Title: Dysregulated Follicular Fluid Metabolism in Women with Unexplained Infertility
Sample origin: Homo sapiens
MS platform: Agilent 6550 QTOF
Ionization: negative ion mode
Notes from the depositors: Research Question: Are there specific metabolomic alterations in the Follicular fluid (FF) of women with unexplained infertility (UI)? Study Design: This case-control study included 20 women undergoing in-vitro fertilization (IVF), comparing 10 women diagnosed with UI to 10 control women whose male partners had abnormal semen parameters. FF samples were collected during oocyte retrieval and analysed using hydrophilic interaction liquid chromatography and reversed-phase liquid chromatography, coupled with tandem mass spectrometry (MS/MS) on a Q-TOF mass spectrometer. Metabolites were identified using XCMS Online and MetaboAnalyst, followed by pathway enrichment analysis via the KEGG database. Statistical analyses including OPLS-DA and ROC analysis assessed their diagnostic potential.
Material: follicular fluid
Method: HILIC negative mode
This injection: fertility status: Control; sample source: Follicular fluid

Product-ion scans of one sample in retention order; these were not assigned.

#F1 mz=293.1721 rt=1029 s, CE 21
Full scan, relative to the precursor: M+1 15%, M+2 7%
114.0525	8
118.0320	5
119.0119	23
119.9731	5
120.0266	5
132.0277	13
135.0409	7
136.0065	10
136.0830	6
142.9882	7
144.9895	6
152.9920	11
162.0271	5
162.9736	7
175.0350	4
177.0129	8
182.0837	6
183.0086	12
184.0175	10
193.1467	5
199.1061	5
202.0407	10
205.1204	7
217.0788	6
220.1209	9
220.1405	12
221.1401	19
222.1474	6
227.9442	13
236.1002	24
238.1062	7
241.8332	8
255.9328	6
256.9536	7
272.9518	5
293.1712	100

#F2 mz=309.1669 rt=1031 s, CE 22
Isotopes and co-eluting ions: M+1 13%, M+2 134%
115.9760	4
116.9831	4
117.0098	9
118.0246	4
119.0125	6
125.0372	3
132.9928	5
133.8822	3
136.0300	5
145.0146	3
145.9095	5
159.0057	4
159.9967	5
162.8980	6
165.0649	3
168.9798	4
169.0094	6
169.9956	9
172.0349	6
178.9866	4
179.0611	4
183.0057	90
184.0145	18
189.9930	5
197.0240	4
198.0084	6
209.1519	7
225.0566	3
247.1986	7
249.0776	4
250.9881	3
252.9779	3
255.0979	5
261.9898	4
272.9858	3
309.1647	100

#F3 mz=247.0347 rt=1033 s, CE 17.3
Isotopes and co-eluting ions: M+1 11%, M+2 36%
106.0506	52
109.0223	50
116.9865	51
132.9893	46
133.0294	40
146.9866	35
152.9703	14
161.0235	20
175.0400	87
189.9859	12
192.9402	38
212.9582	20
232.0577	40
247.0377	100

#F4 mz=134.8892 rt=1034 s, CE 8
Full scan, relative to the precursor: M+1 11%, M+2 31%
100.9194	13
134.8904	100

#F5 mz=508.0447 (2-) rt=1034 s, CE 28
118.0076	6
118.0232	8
125.0098	5
206.9998	4
209.0437	3
266.9736	5
297.1325	4
297.1487	4
355.0578	4
359.2176	4
379.5538	5
382.0211	4
396.5677	5
405.5724	4
406.0454	7
419.5615	4
420.0666	33
420.5077	4
420.5721	11
421.0720	10
458.0567	4
511.1244	3
556.1008	4
579.6251	5
796.1398	5
797.1397	6
811.1223	8
812.0802	4
812.1417	7
839.1155	7
840.0095	12
840.1346	100
841.1342	59
842.0768	6
842.1172	13
842.1455	15

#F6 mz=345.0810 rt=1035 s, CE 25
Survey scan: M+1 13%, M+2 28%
107.0210	11
110.8977	12
115.0443	9
117.9942	11
118.0246	40
119.0137	100
120.0182	16
123.0089	17
136.0741	15
154.9857	16
167.0571	12
168.8532	18
171.0006	16
180.9859	10
204.0005	12
235.9779	10
238.0417	27
245.0738	18
246.0865	20
248.9707	18
253.0333	18
254.0408	13
255.0417	25
261.9795	12
272.0030	20
277.9849	20
285.0715	18
286.9855	19
291.0940	25
292.0395	12
292.1012	13
294.1612	11
297.9846	11
303.0721	10
316.9761	22
327.0172	12

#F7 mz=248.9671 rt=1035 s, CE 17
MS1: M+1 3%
118.9949	3
119.0138	2
130.0281	1
132.9916	3
162.9995	1
163.9975	2
180.9392	4
186.9538	1
194.9731	1
205.1251	4
221.9747	1
232.0575	1
248.9656	100

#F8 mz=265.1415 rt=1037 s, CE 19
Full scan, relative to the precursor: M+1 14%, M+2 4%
104.9911	3
120.0417	2
121.0011	1
121.0203	4
121.8722	1
150.0305	4
172.1312	2
178.9786	6
196.9627	3
216.9607	2
216.9830	2
219.0069	1
265.1420	100

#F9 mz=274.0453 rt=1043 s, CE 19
101.0205	68
109.0258	40
116.9865	73
116.9976	30
125.0445	23
128.0567	68
139.0741	24
146.0312	45
153.9668	34
159.0150	21
160.0705	33
161.9616	48
166.9847	47
174.0418	29
182.9729	89
191.0215	27
197.0479	11
197.0733	85
198.9786	33
199.0220	23
202.0402	34
203.0102	26
203.0515	33
203.8209	24
212.0202	38
214.0169	17
220.0594	51
222.9065	21
226.9884	40
236.0045	14
237.0004	50
239.8667	73
240.9085	38
246.0100	100
256.9811	56
258.9104	59

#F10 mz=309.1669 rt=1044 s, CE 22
100.9299	7
111.0047	5
119.0454	7
122.9684	8
143.0297	4
144.8673	6
144.9015	3
155.9780	5
159.8899	4
169.0116	6
183.0051	100
184.0151	37
185.0188	5
188.9205	4
197.0229	10
198.0318	8
201.9363	5
207.9682	3
214.9713	4
219.9452	4
222.0329	3
225.0209	3
225.0550	4
226.9694	5
237.0435	4
240.0772	7
253.0857	4
264.0457	4
309.1653	70

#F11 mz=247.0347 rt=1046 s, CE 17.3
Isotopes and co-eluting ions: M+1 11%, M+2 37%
108.9895	53
163.0157	79
186.9839	65
202.0158	100
202.9406	61
208.9951	71
209.1595	31
228.9859	67
247.0377	97

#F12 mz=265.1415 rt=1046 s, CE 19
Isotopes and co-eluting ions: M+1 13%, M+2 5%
107.0209	3
113.0988	3
149.9967	2
155.0970	10
166.0057	2
167.0661	1
170.9957	3
179.0278	9
179.0796	4
180.9894	1
203.0567	4
211.0421	2
216.9506	6
232.0733	3
238.0151	2
246.9828	2
247.7878	3
252.0373	6
265.1407	100
